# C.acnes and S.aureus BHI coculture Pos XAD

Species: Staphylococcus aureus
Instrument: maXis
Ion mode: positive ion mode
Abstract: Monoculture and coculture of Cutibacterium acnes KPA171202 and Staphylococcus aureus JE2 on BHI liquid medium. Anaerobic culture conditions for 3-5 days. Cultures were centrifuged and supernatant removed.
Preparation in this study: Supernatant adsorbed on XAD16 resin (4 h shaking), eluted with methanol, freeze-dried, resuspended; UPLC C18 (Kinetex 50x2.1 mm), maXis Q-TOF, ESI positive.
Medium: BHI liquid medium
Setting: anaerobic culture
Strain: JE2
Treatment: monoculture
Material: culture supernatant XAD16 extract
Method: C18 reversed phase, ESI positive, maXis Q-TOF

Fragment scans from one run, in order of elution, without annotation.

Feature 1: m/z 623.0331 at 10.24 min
m/e:
287.9462, 289.9432, 290.9248, 331.9581, 333.9519, 351.9616, 353.9584, 391.9731, 393.9708, 395.9644, 413.9764, 415.9699, 455.9865, 457.9807, 475.9950, 477.9875, 478.9807, 540.0051, 541.0099, 558.0166, 623.0317
Abundance:
57, 71, 45, 123, 40, 54, 47, 47, 249, 58, 129, 136, 175, 65, 203, 350, 59, 936, 98, 335, 999

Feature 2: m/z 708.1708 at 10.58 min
m/e:
107.0883, 227.0440, 300.0663, 301.0654, 308.1150, 355.0695, 357.0707, 358.0663, 360.0415, 361.0264, 373.1033, 391.1974, 437.1866, 480.9923, 704.4072, 705.3440, 706.2320, 706.3486, 708.1744
Abundance:
57, 74, 60, 118, 57, 83, 85, 168, 70, 96, 105, 77, 60, 59, 74, 148, 120, 62, 999

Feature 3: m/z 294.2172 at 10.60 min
m/e:
97.1055, 125.0749, 137.0711, 162.0909, 162.1060, 165.1405, 178.0878, 180.0973, 193.1264, 194.1448, 201.1053, 211.1563, 216.0069, 221.1657, 222.1148, 222.1773, 235.0967, 237.1199, 247.1458, 248.1443, 249.1575, 250.1611, 294.2171
Abundance:
69, 332, 320, 62, 73, 79, 75, 49, 127, 58, 55, 65, 77, 186, 60, 82, 82, 71, 180, 140, 999, 247, 510

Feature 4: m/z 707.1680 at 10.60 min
m/e:
120.0865, 154.0805, 223.0636, 224.0621, 230.0553, 231.0745, 285.0152, 286.0333, 287.0138, 298.0746, 300.0629, 301.0599, 305.0186, 355.0672, 356.0699, 357.0637, 358.0650, 359.0243, 360.0256, 361.0276, 375.0811, 416.0311, 431.0988, 432.1031, 437.1903, 458.1415, 705.3438, 707.1660
Abundance:
55, 67, 114, 62, 56, 59, 66, 65, 59, 73, 156, 166, 68, 75, 158, 142, 53, 146, 119, 55, 61, 70, 63, 68, 57, 52, 193, 999

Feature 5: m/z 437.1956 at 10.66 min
m/e:
127.0550, 127.0962, 134.0027, 152.0742, 165.0914, 199.0927, 201.0908, 206.1161, 233.1408, 236.0694, 245.1229, 279.1361, 289.1246, 303.1176, 375.2026, 390.1685, 437.1937
Abundance:
55, 60, 55, 74, 68, 153, 59, 59, 55, 59, 58, 66, 77, 75, 66, 71, 999

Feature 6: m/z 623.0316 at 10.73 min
m/e:
125.9906, 168.0051, 204.9727, 269.9357, 289.9445, 290.9272, 311.9446, 331.9524, 332.9417, 349.9607, 351.9585, 353.9536, 373.9598, 391.9779, 393.9691, 395.9665, 413.9749, 415.9711, 455.9866, 457.9740, 475.9948, 477.9881, 494.0066, 540.0063, 541.0120, 558.0164, 559.0142, 623.0316
Abundance:
39, 31, 38, 35, 39, 52, 38, 92, 36, 40, 80, 35, 36, 37, 190, 59, 130, 45, 240, 36, 242, 396, 41, 992, 113, 282, 56, 999

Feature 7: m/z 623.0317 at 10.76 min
m/e:
125.9895, 204.9724, 245.9359, 248.9812, 269.9419, 285.9491, 289.9436, 291.9412, 311.9431, 331.9507, 333.9451, 351.9581, 393.9687, 395.9760, 411.9793, 413.9754, 415.9715, 416.9642, 455.9852, 457.9795, 475.9919, 477.9887, 478.9887, 540.0055, 541.0053, 558.0153, 559.0233, 623.0309
Abundance:
36, 60, 45, 37, 59, 68, 106, 36, 49, 80, 50, 80, 188, 52, 33, 144, 127, 42, 165, 81, 207, 372, 49, 984, 118, 287, 46, 999

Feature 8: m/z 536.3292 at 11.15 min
m/e:
134.9984, 154.0873, 172.9848, 188.0699, 193.0241, 194.9997, 212.1456, 253.0442, 256.2580, 271.0493, 281.2924, 282.2103, 282.2775, 283.2794, 299.3027, 309.1018, 310.1111, 328.1167, 365.1659, 366.1705, 393.2377, 499.2742
Abundance:
29, 30, 32, 30, 37, 37, 30, 310, 35, 59, 162, 31, 999, 163, 209, 462, 81, 71, 463, 69, 29, 200

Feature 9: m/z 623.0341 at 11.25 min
m/e:
125.9911, 204.9714, 245.9377, 247.9340, 248.9719, 269.9354, 287.9491, 289.9376, 290.9267, 328.0207, 331.9539, 351.9544, 373.9588, 391.9778, 393.9708, 413.9756, 415.9734, 433.9826, 455.9829, 457.9685, 475.9961, 477.9899, 478.9928, 540.0080, 541.0012, 558.0150, 559.0205, 623.0306
Abundance:
80, 55, 48, 46, 59, 65, 50, 108, 73, 45, 173, 61, 47, 47, 244, 135, 80, 43, 127, 59, 148, 441, 68, 967, 97, 459, 55, 999

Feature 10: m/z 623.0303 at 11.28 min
m/e:
100.0004, 125.9907, 269.9351, 274.9314, 287.9462, 289.9456, 290.9343, 291.9435, 331.9525, 333.9496, 351.9607, 353.9488, 393.9726, 395.9705, 413.9872, 414.9799, 415.9697, 455.9872, 456.9901, 457.9747, 475.9935, 477.9906, 478.9958, 495.9919, 540.0089, 541.0039, 558.0146, 623.0339
Abundance:
55, 92, 111, 72, 65, 74, 68, 95, 127, 71, 97, 82, 256, 95, 85, 57, 197, 192, 69, 91, 234, 320, 57, 68, 909, 114, 364, 999

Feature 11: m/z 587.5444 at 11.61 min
m/e:
135.0020, 164.9901, 174.9918, 205.0435, 232.0887, 251.0213, 369.1877, 381.9995, 401.2127, 402.1119, 455.1143, 519.2612, 587.5524
Abundance:
59, 63, 60, 70, 55, 59, 57, 76, 56, 55, 59, 55, 999

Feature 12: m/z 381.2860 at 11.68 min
m/e:
112.0766, 126.0943, 157.1315, 176.0635, 178.0848, 178.1237, 206.1179, 207.1208, 219.1535, 225.1590, 226.1693, 234.1154, 235.1162, 236.1285, 250.1471, 263.1406, 263.1782, 265.1536, 279.1736, 291.1730, 292.1758, 293.1867, 306.2234, 322.2176, 336.2328, 337.1828, 337.2345, 381.2878
Abundance:
158, 137, 91, 100, 103, 99, 101, 66, 90, 95, 71, 346, 76, 123, 87, 135, 85, 122, 337, 999, 154, 158, 85, 75, 708, 80, 91, 979

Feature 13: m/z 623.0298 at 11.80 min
m/e:
107.9906, 131.0745, 173.1371, 204.9731, 248.9849, 267.1249, 287.9554, 289.9434, 290.0127, 309.1148, 309.9489, 339.1216, 372.9495, 389.9812, 393.9781, 396.1707, 413.9613, 415.9640, 455.9797, 466.1842, 475.9859, 476.9844, 477.9892, 535.2676, 540.0009, 541.0045, 558.0078, 623.0286
Abundance:
83, 72, 69, 103, 106, 68, 87, 97, 107, 73, 76, 74, 73, 71, 274, 76, 111, 90, 161, 72, 185, 95, 425, 71, 702, 141, 228, 999

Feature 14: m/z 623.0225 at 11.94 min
m/e:
99.9949, 263.9465, 267.9478, 270.9798, 274.1095, 287.9517, 291.0950, 291.9412, 311.9482, 331.9561, 351.9634, 365.0747, 391.9774, 393.9646, 394.9716, 413.9823, 414.9565, 415.9779, 455.9813, 457.9788, 475.9923, 477.9878, 478.9903, 540.0107, 558.0149, 559.0270, 621.4154, 623.0295
Abundance:
93, 84, 117, 89, 107, 138, 81, 116, 125, 76, 154, 73, 83, 212, 79, 92, 92, 344, 116, 76, 170, 233, 89, 779, 349, 76, 74, 999

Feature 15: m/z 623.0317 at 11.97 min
m/e:
99.0138, 99.9998, 176.0464, 206.9583, 208.1043, 215.1362, 222.9683, 244.1224, 359.1692, 370.0133, 383.1205, 413.9867, 415.9023, 415.9750, 455.9826, 473.1426, 475.9907, 477.9820, 540.0010, 541.0125, 542.0170, 558.0038, 623.0326
Abundance:
106, 134, 133, 102, 102, 96, 103, 108, 113, 100, 93, 169, 95, 118, 217, 95, 97, 228, 999, 222, 132, 292, 840

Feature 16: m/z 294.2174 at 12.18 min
m/e:
109.0748, 125.0719, 131.0077, 137.0716, 148.0754, 190.0845, 191.0798, 191.1339, 193.1351, 194.1430, 196.1055, 216.0028, 221.1651, 237.1200, 238.1304, 247.1392, 248.1486, 249.1590, 250.1627, 251.1620, 252.1668, 253.1463, 254.2737, 292.1933, 294.2159
Abundance:
58, 411, 150, 163, 56, 119, 81, 55, 224, 96, 53, 76, 330, 88, 126, 434, 103, 999, 330, 64, 63, 54, 62, 116, 270

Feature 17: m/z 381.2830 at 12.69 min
m/e:
126.0922, 127.0964, 157.1326, 165.0023, 175.0339, 177.0618, 178.0888, 180.1052, 190.0790, 203.0687, 206.1187, 214.9868, 225.1594, 234.1127, 235.1188, 237.1260, 240.1223, 250.1413, 263.1372, 263.1798, 279.1735, 291.1685, 292.1692, 295.2073, 336.2003, 336.2308, 337.2317, 381.2835
Abundance:
152, 101, 108, 59, 260, 87, 94, 108, 65, 91, 59, 76, 165, 452, 101, 60, 58, 90, 132, 157, 113, 303, 60, 105, 114, 502, 172, 999

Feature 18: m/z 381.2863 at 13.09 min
m/e:
112.0778, 126.0900, 129.1036, 157.1344, 166.0861, 168.1054, 178.0887, 180.1028, 206.1193, 224.0939, 225.1593, 234.1131, 235.1171, 235.1415, 236.1287, 237.1214, 263.1328, 263.1739, 265.1519, 279.1711, 291.1683, 292.1708, 293.1891, 322.2143, 336.2269, 337.2313, 338.2324, 381.2859
Abundance:
192, 134, 51, 80, 56, 40, 108, 138, 142, 40, 200, 412, 65, 49, 106, 46, 75, 91, 56, 248, 598, 65, 64, 65, 999, 131, 47, 965

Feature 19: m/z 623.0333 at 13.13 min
m/e:
204.9729, 245.9364, 247.9334, 267.9425, 269.9391, 287.9473, 289.9428, 292.9200, 331.9509, 349.9648, 351.9577, 352.9470, 353.9551, 391.9736, 393.9707, 413.9774, 415.9715, 455.9855, 457.9877, 475.9958, 477.9893, 478.9930, 540.0052, 541.0072, 558.0186, 559.0126, 623.0320
Abundance:
45, 35, 36, 44, 55, 40, 87, 37, 111, 39, 95, 35, 83, 40, 199, 138, 130, 185, 77, 221, 353, 42, 999, 116, 310, 38, 944

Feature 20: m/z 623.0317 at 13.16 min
m/e:
125.9946, 247.9335, 269.9377, 287.9460, 289.9438, 290.9264, 291.9377, 309.9523, 311.9502, 329.9583, 331.9540, 333.9473, 351.9596, 353.9546, 373.9643, 393.9695, 413.9775, 415.9720, 455.9864, 457.9839, 475.9946, 477.9885, 478.9867, 540.0057, 541.0079, 558.0151, 623.0322
Abundance:
37, 37, 49, 38, 66, 40, 40, 41, 36, 47, 138, 40, 91, 37, 38, 294, 161, 147, 196, 82, 231, 449, 54, 999, 107, 296, 983

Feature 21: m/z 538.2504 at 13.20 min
m/e:
110.0726, 163.0977, 171.0708, 194.0691, 195.1138, 229.0980, 250.9407, 271.0246, 280.0193, 310.8735, 332.0563, 350.1002, 393.3987, 396.2206, 454.0789, 456.9055, 465.5186, 466.2593, 494.7466, 502.2480, 503.2338, 503.8624, 513.3292, 516.2586, 520.2393, 521.2382, 522.2324, 538.2507
Abundance:
24, 23, 25, 25, 24, 25, 60, 25, 38, 24, 26, 30, 27, 28, 25, 28, 29, 27, 26, 34, 43, 27, 24, 26, 216, 75, 31, 999

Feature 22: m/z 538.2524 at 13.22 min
m/e:
138.9538, 141.0602, 171.0720, 196.1404, 198.1239, 229.1555, 231.1175, 242.0516, 251.0804, 269.1209, 286.0527, 341.6750, 344.6574, 346.9437, 378.0615, 385.0429, 395.1719, 423.7252, 437.2014, 445.8156, 466.2538, 476.8324, 502.2434, 503.2251, 520.2412, 521.2489, 522.2448, 538.2537
Abundance:
30, 33, 30, 33, 32, 36, 31, 31, 36, 35, 36, 34, 35, 30, 39, 30, 35, 35, 34, 34, 33, 33, 83, 43, 141, 49, 42, 999

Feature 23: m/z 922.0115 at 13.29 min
m/e:
107.0553, 141.0656, 144.1238, 145.0494, 197.1317, 212.1036, 226.1261, 229.1475, 230.1125, 245.1079, 255.0562, 263.1359, 286.1796, 401.1745, 411.1612, 466.0452, 512.2618, 530.2025, 594.6816, 622.0287, 626.3159, 668.5972, 695.8710, 789.9742, 795.1818, 813.2879, 819.4187, 922.0099
Abundance:
31, 32, 35, 58, 39, 49, 33, 31, 54, 40, 31, 30, 29, 30, 43, 33, 31, 32, 30, 150, 36, 31, 36, 32, 44, 39, 32, 999

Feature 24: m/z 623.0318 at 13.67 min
m/e:
274.9328, 289.9420, 290.9289, 291.9363, 329.9583, 331.9540, 333.9502, 349.9651, 351.9594, 353.9537, 391.9703, 393.9697, 395.9662, 413.9758, 415.9720, 416.9582, 455.9873, 457.9816, 475.9934, 477.9890, 478.9876, 540.0054, 541.0115, 558.0181, 623.0330
Abundance:
38, 76, 39, 40, 43, 125, 47, 43, 93, 58, 37, 246, 56, 138, 158, 37, 194, 77, 232, 376, 63, 994, 109, 388, 999

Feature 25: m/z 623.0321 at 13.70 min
m/e:
245.9359, 269.9388, 287.9463, 289.9445, 290.9272, 291.9383, 329.9582, 331.9531, 333.9480, 349.9658, 351.9582, 352.9423, 353.9551, 373.9648, 393.9706, 395.9662, 413.9763, 415.9727, 455.9860, 457.9822, 475.9956, 477.9894, 478.9835, 540.0059, 541.0076, 558.0156, 623.0334
Abundance:
33, 36, 39, 65, 43, 45, 37, 119, 33, 35, 81, 36, 38, 37, 227, 37, 146, 154, 218, 75, 205, 401, 47, 999, 108, 342, 912

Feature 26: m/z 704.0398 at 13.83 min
m/e:
157.1340, 183.1438, 188.1234, 230.1140, 234.1150, 242.9970, 244.0903, 271.1054, 275.1045, 281.1457, 358.9671, 379.1649, 394.9959, 439.1605, 456.9303, 464.8796, 501.8116, 562.1887, 602.0372, 644.0040, 645.0142
Abundance:
64, 55, 59, 113, 58, 70, 63, 55, 56, 59, 65, 55, 66, 67, 55, 65, 58, 74, 55, 999, 201
